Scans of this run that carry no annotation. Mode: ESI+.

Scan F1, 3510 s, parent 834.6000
816.6348 | 3 / 791.5421 | 2 / 776.2937 | 5 / 775.6487 | 100 / 774.6887 | 4 / 747.6410 | 2 / 651.6801 | 17 / 649.7131 | 2 / 579.6311 | 1 / 524.5115 | 2 / 355.0925 | 2 / 184.8300 | 2 / 184.0389 | 50

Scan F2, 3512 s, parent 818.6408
801.7427 | 3 / 800.8463 | 11 / 799.9943 | 1 / 783.8547 | 1 / 775.7672 | 15 / 772.7234 | 1 / 760.7947 | 3 / 759.6698 | 27 / 758.7532 | 2 / 720.7574 | 1 / 678.7834 | 2 / 677.7516 | 28 / 676.6349 | 1 / 675.7166 | 2 / 635.7180 | 1 / 633.6974 | 90 / 632.6949 | 2 / 563.9429 | 1 / 552.5916 | 1 / 551.5969 | 1 / 550.4878 | 14 / 508.4819 | 3 / 479.1886 | 1 / 184.0297 | 100

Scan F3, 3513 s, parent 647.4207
647.4207 | 89 / 591.3582 | 100 / 535.2948 | 54 / 479.2329 | 12 / 423.1717 | 1

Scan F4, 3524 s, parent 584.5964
567.6234 | 6 / 566.7038 | 100 / 565.8878 | 6 / 552.7386 | 1 / 550.7068 | 3 / 548.7815 | 4 / 538.6652 | 12 / 524.6360 | 15 / 522.6868 | 4 / 510.6511 | 15 / 506.6596 | 3 / 494.6651 | 2 / 482.5847 | 17 / 480.6764 | 3 / 478.7399 | 4 / 468.5652 | 17 / 454.5455 | 18 / 452.5549 | 3 / 424.4869 | 3 / 328.3600 | 3 / 312.3889 | 4 / 310.3643 | 2 / 299.3528 | 8 / 298.3741 | 2 / 296.3551 | 34 / 284.3176 | 7 / 282.3297 | 2 / 270.2837 | 3 / 256.2823 | 3 / 242.2739 | 3 / 228.2566 | 2 / 214.1848 | 1

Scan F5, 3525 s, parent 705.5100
688.7233 | 3 / 687.6936 | 48 / 686.6742 | 40 / 672.9389 | 1 / 669.8376 | 2 / 661.6277 | 1 / 649.5731 | 7 / 648.7538 | 3 / 647.6132 | 12 / 646.6944 | 2 / 645.8177 | 4 / 631.6284 | 3 / 629.6462 | 1 / 627.8378 | 1 / 564.7118 | 20 / 563.6306 | 9 / 477.5527 | 1 / 437.4781 | 1 / 393.3306 | 6 / 392.3256 | 25 / 391.3120 | 31 / 390.3474 | 14 / 367.3037 | 23 / 366.3162 | 83 / 365.3323 | 100 / 364.3239 | 57 / 342.3857 | 5 / 341.3138 | 18 / 340.4147 | 23 / 339.3898 | 13 / 314.3266 | 3 / 313.3566 | 3 / 283.2617 | 1 / 227.2182 | 2 / 185.0363 | 5 / 184.0581 | 48

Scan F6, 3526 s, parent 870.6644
834.7944 | 2 / 733.9559 | 1 / 687.5263 | 5 / 685.6076 | 2 / 648.3770 | 1 / 617.2911 | 1 / 554.2515 | 1 / 545.3212 | 1 / 470.9349 | 2 / 366.0924 | 1 / 360.1979 | 1 / 336.1407 | 1 / 309.2775 | 100 / 307.2621 | 56 / 294.0621 | 2 / 266.0783 | 2 / 264.1663 | 1 / 262.0769 | 1 / 246.0875 | 11 / 184.8052 | 1 / 184.0727 | 61 / 147.1153 | 1 / 146.9810 | 5 / 135.1162 | 1 / 126.8420 | 1 / 125.0001 | 2 / 123.1163 | 3 / 121.1005 | 2 / 115.1225 | 1 / 109.1010 | 4 / 97.1016 | 2 / 95.0854 | 7 / 93.0697 | 1

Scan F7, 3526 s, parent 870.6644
853.7192 | 14 / 852.8610 | 47 / 843.0502 | 4 / 838.6851 | 11 / 835.8489 | 3 / 834.8962 | 5 / 827.6428 | 4 / 812.8096 | 39 / 811.7228 | 43 / 810.8853 | 12 / 784.7784 | 4 / 772.6598 | 3 / 749.5646 | 3 / 742.8877 | 5 / 731.5392 | 4 / 729.7344 | 81 / 688.6023 | 4 / 685.7406 | 100 / 684.7612 | 11 / 683.7573 | 4 / 625.9656 | 4 / 622.6871 | 4 / 615.7254 | 7 / 614.6965 | 4 / 605.6905 | 4 / 602.5813 | 4 / 532.5516 | 4 / 522.4986 | 3 / 482.5220 | 4 / 481.6767 | 5 / 361.4263 | 3 / 309.3596 | 100 / 307.3387 | 70 / 269.2216 | 3 / 246.1649 | 6 / 184.1821 | 12

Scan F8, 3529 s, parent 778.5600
761.7588 | 2 / 760.7130 | 58 / 759.6832 | 14 / 637.7115 | 6 / 395.2231 | 1 / 394.3517 | 48 / 393.3656 | 100 / 392.3961 | 73 / 391.7468 | 4 / 390.3701 | 60 / 389.3989 | 23 / 387.3635 | 23 / 386.3607 | 34 / 385.3375 | 17 / 283.3310 | 2 / 227.2562 | 1 / 186.1120 | 4 / 185.0741 | 5 / 184.0745 | 12

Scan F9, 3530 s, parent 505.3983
489.2827 | 3 / 488.5057 | 5 / 487.5719 | 100 / 475.5765 | 3 / 473.5439 | 6 / 460.6878 | 3 / 449.5483 | 13 / 447.5412 | 6 / 446.4617 | 3 / 445.3878 | 4 / 421.3824 | 5 / 417.3436 | 3 / 343.1641 | 2 / 323.3664 | 4 / 319.3699 | 3 / 291.3036 | 2 / 283.2225 | 3 / 281.2126 | 8 / 225.2048 | 3 / 221.1385 | 2 / 211.1419 | 3 / 207.2091 | 3 / 193.2328 | 2 / 183.2184 | 2 / 181.2094 | 2 / 179.1898 | 3 / 169.1666 | 2 / 165.2142 | 4 / 151.1877 | 7 / 137.0410 | 3

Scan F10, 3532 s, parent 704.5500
704.5560 | 1 / 686.5386 | 2 / 563.5385 | 4 / 391.2800 | 2 / 366.2659 | 7 / 365.2638 | 11 / 364.2602 | 8 / 341.2948 | 49 / 340.2922 | 77 / 339.2889 | 43 / 315.2793 | 6 / 314.2761 | 12 / 313.2734 | 8 / 308.8788 | 1 / 267.2880 | 3 / 266.2820 | 3 / 265.2519 | 1 / 185.0770 | 6 / 184.0728 | 100 / 109.1006 | 1 / 95.0854 | 2 / 90.0735 | 1

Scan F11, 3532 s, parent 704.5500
686.7217 | 39 / 685.7025 | 5 / 684.7192 | 1 / 563.7037 | 18 / 393.4098 | 1 / 392.3656 | 13 / 391.3763 | 22 / 390.3723 | 13 / 367.2091 | 1 / 366.3353 | 55 / 365.3597 | 100 / 364.3512 | 66 / 341.3754 | 14 / 340.3617 | 25 / 339.3764 | 13 / 315.3603 | 1 / 314.3436 | 4 / 313.3712 | 2 / 184.0867 | 8

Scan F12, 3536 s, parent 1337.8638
1320.0229 | 100 / 1305.6006 | 14 / 1280.4132 | 36 / 1274.9081 | 15 / 1219.3007 | 15 / 1208.2249 | 16 / 1150.2699 | 16 / 1135.9393 | 34 / 1135.2283 | 19 / 1090.2667 | 12 / 1083.9762 | 19 / 1082.3784 | 12 / 1053.7063 | 36 / 1025.7317 | 22 / 982.8959 | 12 / 973.0529 | 54 / 971.5861 | 83 / 943.7756 | 25 / 925.0370 | 27 / 853.6401 | 15 / 800.7147 | 19 / 798.8342 | 21 / 786.8091 | 91 / 774.8046 | 21 / 770.9817 | 13 / 749.4503 | 18 / 743.8388 | 22 / 715.9513 | 11 / 606.5251 | 21 / 599.6317 | 14 / 571.5092 | 22 / 553.6016 | 16 / 552.7236 | 35 / 550.7367 | 18 / 503.7880 | 23 / 301.0766 | 14

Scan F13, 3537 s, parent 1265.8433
1248.1409 | 100 / 1238.0780 | 11 / 1234.0277 | 18 / 1219.5142 | 21 / 1208.4578 | 14 / 1206.2683 | 50 / 1205.5778 | 21 / 1194.1001 | 16 / 1190.2394 | 21 / 1161.5359 | 10 / 1138.1605 | 11 / 1133.5839 | 12 / 1126.0266 | 12 / 1103.6560 | 19 / 998.0640 | 19 / 986.1576 | 13 / 974.9043 | 23 / 958.9049 | 22 / 958.0273 | 12 / 957.0649 | 31 / 911.9053 | 16 / 909.8651 | 12 / 880.0746 | 12 / 837.0746 | 16 / 826.1454 | 12 / 811.0665 | 41 / 771.5824 | 12 / 751.8954 | 13 / 731.7727 | 23 / 657.4280 | 13 / 637.4949 | 11 / 633.2639 | 40 / 615.7072 | 20 / 612.6044 | 14 / 511.4995 | 30 / 283.3152 | 16

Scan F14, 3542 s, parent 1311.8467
1294.2239 | 21 / 1283.8986 | 6 / 1276.3680 | 15 / 1274.2007 | 12 / 1238.2306 | 8 / 1234.9589 | 6 / 1230.2268 | 9 / 1171.8950 | 17 / 1109.0554 | 12 / 1090.1946 | 8 / 1055.9652 | 40 / 1027.8748 | 8 / 1004.7743 | 6 / 1002.7822 | 12 / 919.2268 | 9 / 786.8611 | 10 / 774.8115 | 35 / 770.8319 | 7 / 760.9237 | 20 / 748.7665 | 8 / 746.8164 | 79 / 746.1278 | 9 / 744.7523 | 100 / 732.7041 | 9 / 707.9224 | 8 / 657.6601 | 14 / 656.6257 | 7 / 641.9663 | 8 / 628.6028 | 6 / 568.8065 | 12 / 564.5959 | 8 / 550.6414 | 7 / 511.5274 | 6 / 503.4476 | 8 / 413.4274 | 13 / 309.3299 | 18

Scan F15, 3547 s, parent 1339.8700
1323.1395 | 15 / 1322.0540 | 39 / 1307.4540 | 12 / 1280.5538 | 7 / 1251.0183 | 5 / 1242.8011 | 8 / 1223.9944 | 6 / 1136.9182 | 8 / 1075.3475 | 12 / 1054.1179 | 7 / 1034.1401 | 5 / 1030.3749 | 14 / 998.0881 | 6 / 988.8658 | 10 / 975.0973 | 10 / 973.6229 | 6 / 972.6602 | 13 / 942.0149 | 5 / 897.9655 | 7 / 841.7601 | 4 / 801.6798 | 8 / 800.8719 | 5 / 787.8630 | 12 / 775.7969 | 6 / 774.7012 | 100 / 772.3735 | 14 / 760.9834 | 4 / 760.0931 | 5 / 731.5014 | 6 / 713.1827 | 13 / 696.5780 | 9 / 663.6304 | 6 / 611.6092 | 8 / 566.6969 | 33 / 480.4295 | 4 / 404.3234 | 11

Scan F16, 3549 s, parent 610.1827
489.0543 | 2 / 418.9943 | 8 / 415.0354 | 11 / 400.9838 | 12 / 373.0798 | 2 / 359.0278 | 1 / 355.0687 | 100 / 344.9754 | 5 / 339.0383 | 1 / 326.9648 | 1 / 299.0610 | 22 / 285.0090 | 27 / 283.2625 | 2 / 281.0505 | 13 / 268.9777 | 1 / 266.9982 | 3 / 239.0942 | 16 / 225.0422 | 2 / 221.0836 | 25 / 167.0550 | 5 / 149.0445 | 17

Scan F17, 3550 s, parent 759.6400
741.8572 | 20 / 700.7089 | 2 / 618.6912 | 37 / 617.7463 | 3 / 504.3910 | 2 / 503.3524 | 2 / 294.3644 | 3 / 281.1526 | 1 / 184.8390 | 6 / 184.0625 | 100

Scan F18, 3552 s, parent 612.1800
491.0532 | 3 / 420.9916 | 10 / 419.9943 | 3 / 418.9947 | 3 / 417.0335 | 13 / 416.0356 | 3 / 415.0342 | 4 / 402.9819 | 13 / 401.9838 | 4 / 400.9825 | 5 / 357.0665 | 100 / 356.0695 | 42 / 355.0688 | 66 / 346.9734 | 5 / 344.9755 | 3 / 301.0582 | 16 / 300.0611 | 8 / 299.0608 | 18 / 287.0059 | 19 / 286.0091 | 10 / 285.0089 | 24 / 283.0475 | 9 / 282.0508 | 5 / 281.0505 | 11 / 266.9977 | 4 / 241.0906 | 8 / 240.0947 | 6 / 239.0940 | 19 / 225.0424 | 3 / 223.0799 | 11 / 222.0843 | 8 / 221.0835 | 29 / 167.0549 | 8 / 151.0410 | 6 / 150.0435 | 3 / 149.0444 | 25

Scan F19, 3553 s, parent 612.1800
595.0995 | 8 / 593.9560 | 2 / 579.1955 | 11 / 578.2497 | 2 / 555.4608 | 1 / 491.2070 | 1 / 417.1217 | 2 / 373.1351 | 6 / 372.1239 | 3 / 371.1049 | 4 / 357.6667 | 3 / 357.0617 | 100 / 356.0834 | 54 / 355.0990 | 65 / 283.1055 | 4 / 282.0316 | 2 / 281.0678 | 5 / 269.0092 | 1 / 267.0273 | 2 / 223.0565 | 2 / 222.1066 | 1 / 221.0660 | 5

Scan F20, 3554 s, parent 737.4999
613.5161 | 2 / 591.5330 | 2 / 450.4258 | 1 / 394.3676 | 5 / 368.3511 | 100 / 328.3193 | 2 / 311.2933 | 6 / 295.3169 | 2 / 294.3104 | 2 / 187.0795 | 1 / 186.0773 | 12 / 185.0762 | 15 / 184.0727 | 42 / 146.9813 | 7 / 123.1165 | 15 / 116.1067 | 4 / 106.8982 | 1 / 102.0913 | 2 / 95.0855 | 2

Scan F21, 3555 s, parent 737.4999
720.7010 | 6 / 719.7393 | 9 / 718.8708 | 2 / 702.8495 | 2 / 690.7744 | 5 / 681.7375 | 2 / 679.7324 | 3 / 677.7996 | 1 / 662.7135 | 1 / 661.6975 | 1 / 639.6299 | 2 / 625.6257 | 1 / 613.6293 | 26 / 606.8807 | 1 / 568.5695 | 2 / 552.6320 | 2 / 453.3587 | 2 / 450.5043 | 8 / 369.2599 | 2 / 368.3905 | 100 / 328.3624 | 2 / 311.3550 | 5 / 307.2638 | 1 / 186.0573 | 3 / 185.0145 | 5 / 184.0283 | 10

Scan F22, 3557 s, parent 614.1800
422.9907 | 7 / 420.9903 | 7 / 419.0305 | 8 / 418.0321 | 6 / 417.0332 | 8 / 404.9790 | 9 / 403.9818 | 5 / 402.9814 | 7 / 359.0642 | 62 / 358.0669 | 44 / 357.0667 | 100 / 356.0693 | 24 / 355.0688 | 18 / 346.9737 | 5 / 303.0558 | 6 / 302.0580 | 6 / 301.0578 | 21 / 300.0612 | 7 / 299.0611 | 10 / 289.0025 | 6 / 288.0058 | 9 / 287.0058 | 29 / 286.0091 | 10 / 285.0089 | 13 / 283.0476 | 11 / 281.0502 | 5 / 241.0905 | 13 / 240.0941 | 6 / 239.0941 | 12 / 223.0800 | 21 / 222.0838 | 10 / 221.0833 | 20 / 167.0548 | 5 / 151.0408 | 12 / 150.0434 | 5 / 149.0443 | 23

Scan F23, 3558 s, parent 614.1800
597.1979 | 13 / 595.8498 | 3 / 581.2349 | 12 / 580.1982 | 2 / 557.5650 | 2 / 493.1868 | 1 / 417.0622 | 1 / 375.1773 | 3 / 374.1564 | 4 / 373.1497 | 6 / 372.1332 | 2 / 371.2680 | 1 / 359.1017 | 65 / 358.1210 | 52 / 357.1195 | 100 / 356.1245 | 28 / 355.1258 | 20 / 285.0976 | 2 / 284.1331 | 2 / 283.0913 | 5 / 282.0903 | 2 / 281.1416 | 2 / 269.0657 | 2 / 224.0855 | 1 / 223.0852 | 4 / 222.0869 | 2 / 221.1883 | 3

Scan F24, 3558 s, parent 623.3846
623.3834 | 3 / 567.3213 | 29 / 511.2594 | 100 / 455.1968 | 25 / 399.1342 | 3

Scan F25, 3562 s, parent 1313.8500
1296.2538 | 14 / 1295.5773 | 14 / 1282.1813 | 10 / 1259.9785 | 4 / 1253.9303 | 6 / 1253.2020 | 7 / 1240.2394 | 7 / 1223.5432 | 5 / 1142.1041 | 3 / 1110.6400 | 3 / 1101.8451 | 4 / 1061.7988 | 3 / 1057.8872 | 6 / 1022.9443 | 56 / 1022.2766 | 5 / 989.7467 | 5 / 984.0444 | 3 / 873.9839 | 5 / 812.6780 | 6 / 799.7729 | 3 / 774.7744 | 11 / 761.7045 | 7 / 755.5647 | 3 / 749.7341 | 6 / 748.7987 | 14 / 747.7029 | 20 / 746.7172 | 100 / 735.3476 | 4 / 721.5054 | 5 / 686.6099 | 5 / 680.4207 | 4 / 657.5159 | 4 / 596.7998 | 3 / 568.8203 | 14 / 545.7534 | 4 / 429.3668 | 5

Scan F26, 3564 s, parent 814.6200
796.7881 | 3 / 771.6040 | 8 / 755.6453 | 6 / 754.7977 | 1 / 691.5634 | 2 / 673.6166 | 2 / 629.6868 | 22 / 530.4499 | 2 / 529.4811 | 1 / 526.5333 | 2 / 525.5508 | 1 / 430.3810 | 1 / 309.2995 | 4 / 295.2727 | 3 / 186.0470 | 8 / 185.0191 | 29 / 184.0302 | 100

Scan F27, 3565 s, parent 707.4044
691.3934 | 1 / 690.5176 | 100 / 689.8740 | 33 / 688.8817 | 15 / 687.8588 | 1 / 675.7118 | 2 / 674.7819 | 2 / 672.8073 | 1 / 671.8896 | 1 / 651.6251 | 3 / 649.8728 | 3 / 648.8315 | 2 / 647.7153 | 2 / 646.4177 | 2 / 609.7819 | 2 / 587.6746 | 2 / 583.6848 | 4 / 566.7031 | 13 / 565.6895 | 20 / 564.6755 | 5 / 563.6644 | 1 / 561.7435 | 2 / 371.0761 | 2 / 368.4299 | 2 / 366.3508 | 1 / 352.2009 | 3 / 350.1000 | 3 / 334.0414 | 2 / 332.7576 | 2 / 322.9398 | 1 / 322.0955 | 58 / 309.3650 | 1 / 185.0004 | 5 / 184.0898 | 56 / 167.1759 | 1 / 153.1827 | 1

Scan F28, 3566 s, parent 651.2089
634.6644 | 12 / 633.6705 | 73 / 632.7085 | 100 / 622.8579 | 7 / 619.6147 | 11 / 616.6730 | 5 / 615.9357 | 6 / 614.7737 | 8 / 605.8830 | 6 / 604.8448 | 5 / 595.4839 | 49 / 594.5506 | 30 / 593.6310 | 12 / 592.8130 | 9 / 591.7197 | 10 / 590.7067 | 4 / 577.7655 | 9 / 577.1099 | 5 / 575.1261 | 6 / 562.5899 | 4 / 539.3811 | 11 / 538.5962 | 6 / 511.3317 | 4 / 509.5671 | 4 / 505.3441 | 4 / 493.6849 | 4 / 480.6714 | 3 / 464.7906 | 4 / 394.3890 | 4 / 385.3113 | 4 / 352.6622 | 4 / 341.4051 | 9 / 323.3759 | 4 / 297.3458 | 4 / 296.3552 | 8 / 283.2459 | 4

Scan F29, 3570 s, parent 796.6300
737.6709 | 40 / 736.7351 | 2 / 656.4027 | 4 / 655.6998 | 100 / 654.9731 | 4 / 653.6564 | 1 / 613.6431 | 6 / 184.9570 | 3 / 184.0792 | 45

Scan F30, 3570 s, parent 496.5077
440.2057 | 97 / 439.2021 | 16 / 384.1433 | 100 / 383.1398 | 40 / 328.0807 | 49 / 327.0773 | 32 / 296.3307 | 1

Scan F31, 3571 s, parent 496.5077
479.5562 | 4 / 478.5819 | 5 / 461.5395 | 5 / 441.2831 | 8 / 440.3256 | 100 / 439.3155 | 18 / 422.6554 | 1 / 384.2345 | 4 / 383.2643 | 1

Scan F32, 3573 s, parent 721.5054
705.0189 | 1 / 676.7600 | 1 / 663.4640 | 1 / 581.7972 | 1 / 580.6756 | 42 / 579.6793 | 22 / 482.6989 | 1 / 185.0020 | 8 / 184.0782 | 100

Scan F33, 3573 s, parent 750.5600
733.8542 | 3 / 732.7822 | 49 / 721.5100 | 2 / 715.6594 | 4 / 707.6791 | 63 / 706.7235 | 4 / 693.3088 | 2 / 690.7649 | 2 / 674.8102 | 2 / 663.5323 | 72 / 651.7855 | 2 / 627.7192 | 2 / 626.6656 | 2 / 625.7646 | 2 / 609.6460 | 14 / 607.5548 | 3 / 587.7513 | 5 / 565.7382 | 7 / 517.8588 | 2 / 510.3590 | 3 / 505.7929 | 3 / 482.3598 | 2 / 441.3594 | 4 / 412.3161 | 11 / 392.3240 | 100 / 390.3599 | 84 / 387.4130 | 39 / 386.4033 | 2 / 364.3130 | 91 / 361.4014 | 21 / 359.3214 | 14 / 337.4188 | 2 / 269.2751 | 2 / 186.0135 | 17 / 185.0569 | 20 / 184.0655 | 39

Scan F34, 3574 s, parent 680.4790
664.4263 | 2 / 663.6069 | 100 / 662.9185 | 28 / 661.5114 | 1 / 652.8269 | 1 / 648.8925 | 2 / 646.3950 | 4 / 638.5802 | 1 / 635.8349 | 1 / 626.7698 | 2 / 624.5545 | 12 / 623.4818 | 1 / 622.7377 | 3 / 619.6804 | 2 / 618.7789 | 1 / 617.9003 | 1 / 604.6566 | 3 / 603.4559 | 2 / 592.8589 | 3 / 572.8744 | 2 / 570.6881 | 2 / 546.8727 | 1 / 539.7635 | 4 / 534.7142 | 2 / 532.4485 | 1 / 513.8513 | 1 / 452.4125 | 1 / 435.7192 | 1 / 398.8104 | 1 / 395.3543 | 2 / 380.3224 | 2 / 334.4030 | 2

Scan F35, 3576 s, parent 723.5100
638.1093 | 3 / 608.3895 | 14 / 607.3900 | 4 / 592.1036 | 2 / 587.7773 | 2 / 563.9666 | 2 / 552.3288 | 21 / 551.3253 | 4 / 496.2782 | 4 / 385.1732 | 2 / 294.6873 | 2 / 254.2095 | 2 / 210.0990 | 2 / 186.0772 | 16 / 185.0761 | 27 / 184.0727 | 100 / 165.8580 | 2 / 146.9800 | 2 / 106.8975 | 3

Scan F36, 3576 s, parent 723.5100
706.6219 | 2 / 705.7349 | 8 / 704.9617 | 4 / 667.5820 | 3 / 665.3691 | 1 / 664.5790 | 100 / 663.5853 | 30 / 662.7372 | 2 / 661.6206 | 1 / 625.7841 | 2 / 608.6147 | 5 / 607.5002 | 2 / 599.6832 | 5 / 598.7836 | 2 / 582.8303 | 2 / 552.5568 | 1 / 398.3742 | 2 / 186.1033 | 6 / 185.0712 | 9 / 184.1477 | 23

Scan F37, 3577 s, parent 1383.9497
1184.6304 | 26 / 1183.0779 | 89 / 1021.0599 | 100 / 1018.8563 | 26 / 999.0541 | 31 / 859.7532 | 28 / 830.8751 | 10 / 776.5999 | 8

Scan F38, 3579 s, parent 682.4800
665.6547 | 100 / 664.7871 | 88 / 663.6204 | 7 / 654.7539 | 8 / 650.8223 | 5 / 626.6287 | 16 / 622.7204 | 20 / 605.7107 | 6 / 570.9050 | 6 / 567.2652 | 5 / 564.6078 | 8 / 552.6843 | 6 / 549.6754 | 10 / 541.4498 | 21 / 537.5881 | 10 / 502.7106 | 8 / 499.5771 | 6 / 476.4624 | 4 / 443.2704 | 11 / 442.3882 | 5 / 428.8005 | 4 / 427.4189 | 6 / 408.4315 | 4 / 400.4725 | 12 / 399.4912 | 32 / 384.3622 | 11 / 337.3259 | 11 / 311.3419 | 13 / 310.3369 | 18 / 309.3593 | 10 / 297.2851 | 11 / 263.1364 | 5 / 201.1748 | 5 / 198.2556 | 4 / 187.1959 | 10 / 178.1854 | 4

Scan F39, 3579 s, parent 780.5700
762.6821 | 37 / 761.7355 | 5 / 737.7211 | 1 / 721.5291 | 2 / 639.6821 | 44 / 638.6990 | 4 / 637.7654 | 2 / 611.7495 | 1 / 511.4672 | 1 / 420.4166 | 2 / 419.3716 | 3 / 418.5107 | 1 / 395.3144 | 2 / 394.3349 | 54 / 393.3449 | 100 / 392.3632 | 68 / 390.3156 | 3 / 389.3556 | 28 / 388.3650 | 45 / 387.4290 | 21 / 365.3523 | 1 / 364.4043 | 1 / 295.3145 | 2 / 184.0886 | 1

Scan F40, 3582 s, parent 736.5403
677.8217 | 1 / 656.6688 | 1 / 647.4103 | 2 / 607.3797 | 1 / 551.3251 | 9 / 496.2563 | 2 / 495.2635 | 20 / 466.1800 | 1 / 441.4269 | 1 / 439.2015 | 4 / 383.1409 | 2 / 343.9954 | 1 / 327.0630 | 2 / 296.3218 | 6 / 295.3177 | 32 / 294.3145 | 29 / 260.0924 | 1 / 186.0770 | 12 / 185.0762 | 25 / 184.0726 | 100 / 176.1675 | 1 / 124.9994 | 5 / 106.8805 | 1

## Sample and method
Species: Homo sapiens
Instrument: LTQ Orbitrap Velos
Study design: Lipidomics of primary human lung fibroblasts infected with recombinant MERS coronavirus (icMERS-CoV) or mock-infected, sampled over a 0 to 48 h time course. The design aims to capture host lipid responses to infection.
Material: primary lung fibroblasts
Treatment: mock infection (control)
Time: 12 h
Method: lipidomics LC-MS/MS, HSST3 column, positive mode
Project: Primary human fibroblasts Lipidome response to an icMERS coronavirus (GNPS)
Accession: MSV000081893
